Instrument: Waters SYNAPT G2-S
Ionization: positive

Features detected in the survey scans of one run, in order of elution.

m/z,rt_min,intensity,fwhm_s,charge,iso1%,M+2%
305.113,4.19,6.0e2,30,-,-,-
325.180,4.19,5.9e2,14,-,-,-
413.130,4.19,4.5e2,6,-,-,-
430.086,4.20,8.4e2,64,-,-,-
262.106,4.20,7.0e2,46,-,-,-
614.381,4.20,6.2e2,16,-,-,-
137.057,4.20,5.6e2,13,-,-,-
542.557,4.20,5.6e2,20,-,-,-
370.200,4.20,5.3e2,11,-,-,-
333.186,4.20,5.1e2,8,-,-,-
584.464,4.20,4.9e2,59,-,-,-
174.088,4.20,4.6e2,11,-,-,-
475.054,4.22,7.2e2,41,-,-,-
360.214,4.22,5.6e2,21,-,-,-
500.476,4.22,5.4e2,9,-,-,-
289.117,4.22,4.9e2,14,-,-,-
378.092,4.24,7.3e2,42,-,-,-
564.350,4.24,7.1e2,24,-,-,-
239.088,4.24,6.8e2,36,-,-,-
532.376,4.24,5.0e2,9,-,-,-
492.177,4.24,5.0e2,10,-,-,-
416.078,4.24,4.9e2,7,-,-,-
153.089,4.24,4.5e2,12,-,-,-
348.128,4.24,4.3e2,8,-,-,-
330.101,4.25,8.1e2,29,-,-,-
763.207,4.25,7.6e2,120,-,-,-
331.115,4.25,7.2e2,13,-,-,-
402.216,4.25,5.4e2,17,-,-,-
368.180,4.27,7.9e2,8,-,-,-
401.260,4.27,6.6e2,59,-,-,-
618.337,4.27,6.2e2,17,-,-,-
308.185,4.27,5.3e2,11,-,-,-
306.302,4.27,5.3e2,35,-,-,-
472.444,4.27,5.3e2,21,-,-,-
343.056,4.27,4.5e2,10,-,-,-
334.055,4.27,4.0e2,6,-,-,-
310.126,4.29,1.1e3,52,-,-,-
653.349,4.29,9.7e2,35,-,-,-
256.114,4.29,6.5e2,48,-,-,-
373.101,4.29,5.8e2,17,-,-,-
